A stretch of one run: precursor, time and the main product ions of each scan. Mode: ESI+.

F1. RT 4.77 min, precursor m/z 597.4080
595.3452: 100%, 409.2600: 36%, 353.2329: 34%, 379.2142: 32%
149.0934: 30%, 595.3930: 26%, 161.0929: 25%, 125.0954: 24%
578.3418: 22%, 354.2365: 21%, 345.1924: 20%, 129.0677: 19%
223.1339: 19%, 579.3557: 19%, 594.3608: 18%, 321.1634: 18%
235.1316: 18%, 594.3053: 18%

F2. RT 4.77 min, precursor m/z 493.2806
491.2957: 100%, 491.3463: 28%, 149.0941: 27%, 227.1185: 27%
107.0848: 27%, 379.2113: 26%, 219.1239: 25%, 375.2118: 25%
289.1475: 24%, 145.0967: 24%, 293.0929: 22%, 338.1974: 22%
335.1616: 21%, 95.0423: 21%, 183.0049: 21%, 267.1487: 21%
121.0956: 20%, 163.1109: 20%

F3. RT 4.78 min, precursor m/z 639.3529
637.3858: 100%, 637.3275: 50%, 107.0871: 48%, 636.3689: 42%
163.1129: 41%, 451.1875: 37%, 437.2144: 36%, 579.9565: 35%
211.0929: 34%, 125.0984: 32%, 197.0808: 30%, 171.1031: 29%
225.1121: 29%, 91.0545: 29%, 339.1306: 29%, 373.1951: 28%
209.1154: 27%, 133.1041: 27%

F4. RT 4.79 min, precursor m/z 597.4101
595.3416: 100%, 437.2128: 39%, 409.2475: 38%, 579.3497: 33%
161.1003: 32%, 133.0997: 32%, 335.2177: 31%, 109.1031: 29%
309.2032: 29%, 349.1960: 28%, 259.0922: 27%, 159.1201: 25%
177.1290: 25%, 131.0840: 25%, 145.0983: 25%, 277.1382: 25%
353.2352: 25%, 369.2387: 25%

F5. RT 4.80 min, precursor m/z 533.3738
184.0761: 100%, 531.2946: 56%, 533.3815: 50%, 531.3562: 49%
517.3077: 43%, 125.0947: 31%, 351.1766: 30%, 369.2297: 29%
165.0911: 29%, 227.1404: 29%, 489.2825: 29%, 177.9769: 27%
177.0902: 26%, 347.1790: 26%, 245.1376: 26%, 515.3071: 24%
375.2151: 24%, 191.1015: 23%

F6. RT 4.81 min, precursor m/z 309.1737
147.0448: 100%, 115.0556: 51%, 178.0788: 47%, 122.0358: 46%
152.0617: 42%, 235.0751: 40%, 128.0625: 39%, 144.0604: 37%
179.0825: 36%, 119.0500: 35%, 252.0809: 26%, 103.0546: 25%
133.0665: 25%, 267.1008: 24%, 162.0671: 24%, 107.0493: 23%
249.0954: 23%, 129.0681: 21%

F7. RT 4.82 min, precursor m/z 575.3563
227.1297: 100%, 171.1014: 73%, 213.1093: 60%, 125.0957: 55%
245.1414: 53%, 557.2954: 44%, 387.1945: 43%, 335.2175: 40%
573.3073: 39%, 377.2382: 38%, 193.1175: 37%, 419.2443: 35%
379.2032: 33%, 369.1917: 33%, 363.2117: 31%, 149.1025: 31%
539.2838: 30%, 383.2015: 27%

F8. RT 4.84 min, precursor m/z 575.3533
227.1293: 100%, 125.0951: 54%, 171.1006: 39%, 157.0840: 38%
153.0917: 36%, 213.1117: 36%, 573.3087: 36%, 245.1365: 31%
335.2162: 30%, 228.1346: 26%, 199.0963: 25%, 125.0565: 24%
419.2427: 23%, 388.2049: 23%, 387.1991: 23%, 559.3183: 22%
139.0703: 20%, 97.1007: 20%

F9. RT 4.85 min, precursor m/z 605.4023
603.3815: 100%, 605.3990: 73%, 227.1268: 41%, 293.1691: 39%
171.1007: 32%, 157.1023: 31%, 585.3550: 29%, 365.1259: 29%
333.2023: 28%, 351.2151: 28%, 391.2043: 27%, 419.2402: 25%
251.1141: 25%, 209.0732: 25%, 229.1353: 24%, 137.0596: 24%
251.1337: 24%, 167.1018: 24%

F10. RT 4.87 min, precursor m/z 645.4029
645.4005: 100%, 643.3681: 63%, 351.2076: 58%, 642.3596: 58%
123.0796: 56%, 107.0851: 55%, 631.3606: 54%, 163.1090: 46%
207.1308: 45%, 335.1723: 45%, 131.0890: 45%, 97.1065: 43%
265.1475: 42%, 487.2441: 42%, 161.1018: 41%, 473.2520: 40%
183.0989: 40%, 399.2516: 40%

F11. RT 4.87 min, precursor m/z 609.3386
607.3590: 100%, 423.2000: 84%, 435.2060: 54%, 227.1268: 52%
171.1078: 49%, 367.2031: 48%, 333.2032: 47%, 191.1006: 46%
109.0619: 42%, 605.4108: 41%, 451.2359: 41%, 319.1993: 40%
363.1729: 38%, 365.1311: 36%, 449.2691: 36%, 209.0784: 36%
297.1941: 35%, 606.3150: 35%

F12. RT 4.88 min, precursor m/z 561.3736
227.1282: 100%, 171.1018: 64%, 355.2133: 54%, 401.2191: 46%
559.3248: 46%, 373.2201: 42%, 213.1099: 38%, 125.0959: 37%
153.0908: 36%, 157.0867: 35%, 245.1367: 34%, 107.0844: 33%
387.2401: 31%, 543.3100: 28%, 111.0823: 27%, 277.1820: 25%
231.1252: 24%, 135.0811: 20%

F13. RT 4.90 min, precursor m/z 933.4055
417.2579: 100%, 163.0725: 74%, 307.1546: 73%, 165.0900: 72%
261.1513: 70%, 480.2784: 69%, 563.2224: 69%, 505.2791: 68%
270.0960: 67%, 439.2436: 66%, 435.2832: 63%, 561.3282: 63%
605.2735: 60%, 177.0588: 59%, 407.2461: 59%, 389.2262: 56%
463.1323: 56%, 615.3535: 56%

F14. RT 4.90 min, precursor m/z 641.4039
639.3459: 100%, 316.2917: 92%, 163.1107: 74%, 227.1259: 71%
621.3714: 67%, 233.1608: 56%, 349.2225: 56%, 397.2353: 55%
125.0942: 51%, 181.0838: 51%, 309.2349: 50%, 209.1232: 49%
453.2495: 49%, 187.1118: 47%, 638.4114: 44%, 325.1911: 43%
353.1973: 43%, 365.2209: 43%

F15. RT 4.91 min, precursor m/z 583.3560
581.3330: 100%, 395.2056: 47%, 409.2175: 37%, 423.1902: 33%
227.1266: 32%, 257.1371: 32%, 211.0912: 31%, 125.0993: 30%
171.0992: 28%, 249.1475: 27%, 397.2229: 26%, 245.1385: 26%
268.1568: 26%, 310.1658: 25%, 267.1188: 24%, 267.1711: 24%
123.0841: 24%, 177.0886: 23%

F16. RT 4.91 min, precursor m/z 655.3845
653.3531: 100%, 467.2269: 41%, 455.2257: 32%, 163.1128: 30%
211.0938: 30%, 435.2818: 25%, 468.2190: 24%, 149.0955: 24%
217.1461: 23%, 175.1156: 22%, 348.1915: 21%, 209.1151: 21%
437.2164: 21%, 594.3265: 20%, 361.1994: 20%, 184.0698: 20%
349.2071: 20%, 637.3206: 20%

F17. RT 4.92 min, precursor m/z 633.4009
171.1039: 100%, 227.1283: 94%, 427.2353: 73%, 228.1349: 68%
445.2381: 67%, 125.0961: 64%, 265.1434: 63%, 631.3895: 58%
121.1017: 55%, 109.1010: 51%, 319.1880: 51%, 395.2132: 45%
245.1379: 44%, 283.1581: 43%, 351.2169: 41%, 393.2250: 39%
631.3356: 39%, 135.0795: 34%

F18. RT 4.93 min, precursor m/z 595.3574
593.3304: 100%, 209.0810: 90%, 435.1939: 47%, 407.2061: 40%
151.0746: 38%, 519.3229: 38%, 409.2224: 37%, 251.1243: 36%
173.0957: 35%, 349.1991: 35%, 105.0748: 33%, 377.1954: 33%
125.0978: 32%, 107.0815: 32%, 249.1463: 31%, 211.0986: 31%
147.1205: 30%, 169.0872: 30%

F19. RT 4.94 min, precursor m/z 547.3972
545.3387: 100%, 171.0999: 87%, 227.1317: 60%, 369.2260: 42%
193.1242: 37%, 359.2416: 34%, 125.0952: 31%, 217.1414: 30%
319.1533: 30%, 126.0980: 29%, 107.0866: 28%, 370.2132: 27%
531.3260: 26%, 209.1203: 25%, 529.3391: 25%, 387.2351: 24%
165.0891: 24%, 249.1069: 24%

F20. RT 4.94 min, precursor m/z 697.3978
283.1103: 100%, 695.4282: 88%, 509.2317: 84%, 231.1354: 84%
193.1238: 80%, 153.0871: 75%, 147.1157: 73%, 309.1726: 73%
337.1957: 72%, 451.2381: 72%, 510.2452: 72%, 293.2254: 71%
167.1032: 70%, 695.3390: 70%, 653.3557: 69%, 497.2452: 68%
273.0485: 66%, 367.2021: 64%

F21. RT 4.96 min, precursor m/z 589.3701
227.1285: 100%, 383.2061: 63%, 213.1133: 48%, 171.1015: 38%
401.2164: 36%, 125.0961: 35%, 153.0905: 28%, 397.2227: 25%
157.0867: 21%, 415.2294: 20%, 139.0746: 15%, 111.0804: 12%
107.0855: 11%, 571.3101: 11%, 379.2097: 10%, 172.1056: 10%
535.2921: 10%, 135.0794: 9%

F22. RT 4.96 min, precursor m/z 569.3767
567.3466: 100%, 107.0825: 71%, 245.1380: 65%, 227.1312: 57%
171.1024: 56%, 566.3854: 56%, 105.0702: 47%, 566.3368: 46%
243.1211: 44%, 229.1590: 43%, 233.1546: 43%, 165.0873: 43%
381.2314: 42%, 161.0927: 40%, 193.0931: 40%, 201.1244: 37%
409.2212: 36%, 399.2306: 36%

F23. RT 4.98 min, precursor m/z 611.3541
423.1985: 100%, 437.2130: 41%, 211.0932: 30%, 227.1287: 26%
125.0956: 24%, 609.3214: 21%, 424.1995: 21%, 438.2126: 20%
197.0786: 16%, 111.0769: 13%, 609.3712: 13%, 593.3334: 13%
157.0836: 13%, 107.0875: 12%, 309.1691: 12%, 401.2209: 11%
451.2294: 11%, 147.1209: 10%

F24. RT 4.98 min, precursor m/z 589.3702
227.1265: 100%, 171.1017: 55%, 213.1114: 49%, 125.0966: 38%
383.2064: 35%, 401.2179: 31%, 153.0923: 23%, 245.1383: 22%
397.2223: 22%, 535.2941: 20%, 571.3129: 17%, 139.0778: 16%
157.0849: 16%, 384.2109: 16%, 587.3194: 15%, 415.2292: 14%
553.2984: 13%, 228.1317: 12%

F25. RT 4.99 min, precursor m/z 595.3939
593.3290: 100%, 163.1079: 49%, 351.2151: 40%, 407.2426: 39%
409.2505: 39%, 267.1575: 39%, 353.2282: 38%, 592.3516: 38%
187.1491: 37%, 208.1024: 36%, 125.0968: 34%, 592.3300: 33%
495.2343: 32%, 379.2197: 32%, 519.2759: 32%, 409.1851: 31%
419.2521: 31%, 497.3260: 31%

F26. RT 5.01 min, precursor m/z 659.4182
227.1277: 100%, 171.0994: 59%, 209.1171: 44%, 228.1259: 42%
435.2333: 41%, 397.2225: 39%, 453.2527: 38%, 107.0861: 35%
657.3536: 35%, 245.1370: 34%, 327.1885: 33%, 164.1128: 31%
173.1002: 31%, 185.1225: 30%, 277.1716: 30%, 97.0973: 27%
145.1033: 27%, 349.1851: 27%

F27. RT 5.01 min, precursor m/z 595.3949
409.2233: 100%, 267.1607: 50%, 211.0936: 47%, 125.0948: 43%
593.3328: 42%, 439.2314: 38%, 407.2481: 34%, 279.1646: 32%
379.2016: 32%, 351.2072: 31%, 437.2087: 31%, 495.2604: 31%
249.1066: 29%, 321.2004: 29%, 438.2121: 28%, 279.1927: 28%
303.1103: 27%, 353.1809: 27%

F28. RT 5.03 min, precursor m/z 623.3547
209.0782: 100%, 435.1999: 84%, 621.3950: 55%, 437.2151: 52%
621.3605: 51%, 125.0963: 46%, 620.3749: 44%, 436.2014: 42%
107.0861: 34%, 621.3171: 33%, 227.1290: 31%, 335.1866: 30%
171.1010: 28%, 165.1258: 28%, 133.0984: 26%, 149.1347: 24%
105.0703: 21%, 119.0886: 21%

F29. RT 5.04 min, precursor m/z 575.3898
227.1279: 100%, 125.0960: 78%, 171.1013: 78%, 153.0919: 47%
387.2391: 41%, 107.0844: 39%, 245.1372: 32%, 97.1010: 31%
415.2312: 30%, 397.2223: 25%, 228.1308: 24%, 369.2253: 22%
172.1065: 14%, 388.2430: 14%, 573.2953: 14%, 557.3260: 14%
246.1386: 14%, 189.1130: 14%

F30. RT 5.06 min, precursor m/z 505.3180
317.1716: 100%, 503.3284: 43%, 318.1787: 17%, 363.2110: 10%
485.3288: 10%, 95.0856: 9%, 171.1126: 8%, 267.1590: 8%
161.0979: 8%, 227.1245: 8%, 291.1636: 8%, 261.1000: 7%
231.9630: 7%, 239.1749: 7%, 379.2175: 7%, 389.1996: 7%
447.2830: 7%, 211.1111: 6%

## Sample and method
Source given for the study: LapTop
Acquired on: maXis
Study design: 47 runs from 96-well plate positions, measured on a maXis instrument.
Data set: LapTop v2
